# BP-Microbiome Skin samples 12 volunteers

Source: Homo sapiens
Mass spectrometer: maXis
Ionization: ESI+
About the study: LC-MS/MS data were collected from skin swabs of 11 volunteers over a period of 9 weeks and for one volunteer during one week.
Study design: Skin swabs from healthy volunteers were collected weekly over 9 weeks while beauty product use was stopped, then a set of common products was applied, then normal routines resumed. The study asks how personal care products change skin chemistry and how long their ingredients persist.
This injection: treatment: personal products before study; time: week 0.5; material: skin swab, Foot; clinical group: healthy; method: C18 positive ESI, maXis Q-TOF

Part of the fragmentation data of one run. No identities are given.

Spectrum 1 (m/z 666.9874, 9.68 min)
115.112 100
214.158 78
666.994 69
503.318 56
90.977 50
120.981 48
136.077 45
290.732 45
657.019 45
89.063 43
174.162 43
117.090 42
346.833 42
282.825 41
655.970 40
183.936 39
269.706 39
348.304 39
173.152 38
257.097 38
586.466 38
99.080 38
665.361 38
118.093 37
446.727 36
540.429 36
163.104 36
332.222 36

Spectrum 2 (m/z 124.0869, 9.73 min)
124.086 100
124.038 15
123.089 13
123.967 12
123.103 12

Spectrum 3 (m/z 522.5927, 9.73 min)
522.596 100
208.913 44
270.311 31
184.893 27
518.969 23
252.882 21
182.898 20
177.131 20
383.340 20
388.857 20
475.410 19
226.943 19
226.979 19
190.902 18
308.836 18
520.581 18
190.019 17
292.250 17
170.963 16
271.324 16
298.344 16
191.902 15
327.227 15
428.761 15
413.844 15
359.193 14
216.926 14
320.867 13

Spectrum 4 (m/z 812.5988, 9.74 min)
812.605 100
810.145 83
347.174 73
226.949 70
285.819 70
808.879 68
215.233 66
809.620 65
642.518 62
538.805 60
218.923 59
311.290 59
810.610 59
337.877 58
408.764 58
658.815 58
686.725 58
504.852 57
176.132 56
369.250 56
543.397 56
477.371 55
494.748 55
678.638 55
243.173 54
427.297 54
271.140 53
347.845 53

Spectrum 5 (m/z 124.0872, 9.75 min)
124.088 100
113.848 9

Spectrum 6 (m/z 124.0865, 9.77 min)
124.086 100
105.957 5

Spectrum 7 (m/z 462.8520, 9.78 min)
158.965 100
226.954 93
190.895 75
242.284 62
449.333 62
294.934 58
138.931 57
270.852 53
127.154 52
240.271 52
89.053 51
284.801 51
160.966 48
240.903 47
169.200 46
90.977 45
113.128 43
239.249 41
447.392 41
292.243 39
228.951 38
111.113 37
208.893 37
283.190 36
300.811 36
327.892 36
411.324 36
262.909 35

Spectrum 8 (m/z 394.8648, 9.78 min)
226.951 100
324.965 55
90.977 52
158.965 51
349.303 50
297.072 49
124.088 44
168.033 40
191.060 40
80.949 39
323.268 37
256.970 36
300.164 36
159.963 36
204.932 35
183.102 33
376.817 33
159.120 29
217.042 29
322.236 29
244.847 29
109.102 28
379.318 27
205.197 23
203.019 20
169.875 19
233.953 19
194.203 16

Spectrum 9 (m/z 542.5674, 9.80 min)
542.562 100
300.856 94
514.656 76
539.819 76
148.939 72
336.931 66
206.894 61
209.016 60
208.875 58
304.879 55
374.232 54
224.917 53
496.788 52
304.907 51
398.396 51
90.979 49
262.908 49
540.568 49
444.981 48
226.953 47
306.837 47
200.956 46
495.394 46
216.921 45
539.587 45
306.898 44
271.313 42
309.884 42

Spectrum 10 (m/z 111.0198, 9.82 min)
111.019 100
98.004 92
106.014 90
100.014 86

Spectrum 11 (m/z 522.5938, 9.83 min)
522.592 100
184.930 30
298.345 26
497.869 26
273.189 25
184.886 21
90.977 19
181.898 18
270.310 18
274.186 18
381.326 17
370.840 17
252.865 17
284.814 16
153.094 16
505.430 16
520.596 16
330.853 15
479.374 15
237.928 15
281.859 15
378.168 15
520.290 15
320.854 15
158.956 14
481.348 14
519.402 14
268.299 14

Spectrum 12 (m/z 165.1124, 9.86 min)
125.100 100
124.037 82
114.953 72
147.950 49
106.900 48

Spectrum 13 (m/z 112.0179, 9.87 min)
106.014 100
99.511 81
108.522 77
93.359 59

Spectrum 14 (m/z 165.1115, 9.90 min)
107.058 100
124.089 70
165.114 56
125.069 46
84.046 45

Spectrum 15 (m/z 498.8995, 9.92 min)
226.955 100
158.963 51
496.554 50
495.568 44
184.892 24
90.977 24
166.096 23
295.077 21
360.848 21
227.974 21
376.759 18
430.949 18
212.912 17
320.849 17
206.866 16
315.156 15
496.500 15
294.173 15
496.381 15
449.526 14
190.909 14
294.937 14
362.928 13
494.752 13
320.874 13
496.656 13
270.319 12
328.893 12

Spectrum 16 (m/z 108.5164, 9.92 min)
108.513 100
83.057 81

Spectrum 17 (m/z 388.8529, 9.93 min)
184.888 100
279.183 46
106.960 41
387.273 41
185.894 38
350.222 38
149.024 36
387.241 33
250.872 30
250.919 28
320.878 26
263.883 18

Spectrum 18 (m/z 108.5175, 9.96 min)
98.014 100
87.003 33
88.025 31
97.010 29
96.010 28
107.016 28
100.028 17
97.030 17
88.006 16
100.011 15
89.952 12
106.015 12
74.937 10
97.872 10
90.958 10

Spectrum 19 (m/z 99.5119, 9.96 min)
88.022 100
97.008 58
98.005 57
97.029 54
88.006 33
79.016 18
92.943 16
96.011 14
78.997 12
89.002 11
76.936 9
91.028 9

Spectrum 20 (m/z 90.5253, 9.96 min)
88.023 100
79.017 20
89.016 7
80.014 6
78.995 5
88.071 5

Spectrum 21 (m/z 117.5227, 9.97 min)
100.079 100
115.983 79
100.026 72
107.019 72
114.953 51
111.016 17

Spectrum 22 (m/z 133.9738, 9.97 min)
115.964 100
133.974 70
110.018 26
112.014 17
113.018 16
74.939 15
99.008 15
93.940 15
98.004 14
115.987 13
117.963 13
116.962 11
101.012 11
98.979 11
107.015 11
121.952 10
114.951 10
113.964 7
119.958 6
117.842 6
111.000 5
100.910 4

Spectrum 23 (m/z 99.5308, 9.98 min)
88.023 100
97.010 77
97.027 71
79.016 58
96.009 29
87.005 27
88.005 19
98.007 15
88.082 14
78.999 13
96.944 12
91.032 10
97.093 10

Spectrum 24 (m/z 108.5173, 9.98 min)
98.012 100
96.008 58
87.002 50
95.010 35
97.031 26
86.001 20
88.019 15
105.014 15
99.014 13
101.887 8

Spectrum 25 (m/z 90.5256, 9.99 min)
88.022 100
79.019 16
89.001 12
82.017 8

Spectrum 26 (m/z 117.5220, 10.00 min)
99.948 100
113.963 94
96.005 64
82.990 53
100.951 42
106.939 42
76.933 35
99.000 29
107.963 20

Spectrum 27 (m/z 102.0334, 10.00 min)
88.022 100
79.017 43
97.028 39
90.016 10
100.029 9
91.028 8
102.034 8
84.959 7
99.022 6
99.000 5
78.870 5

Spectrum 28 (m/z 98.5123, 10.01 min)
87.003 100
96.010 72
88.023 9
97.006 8
77.997 7
90.946 5
84.025 4
88.002 4
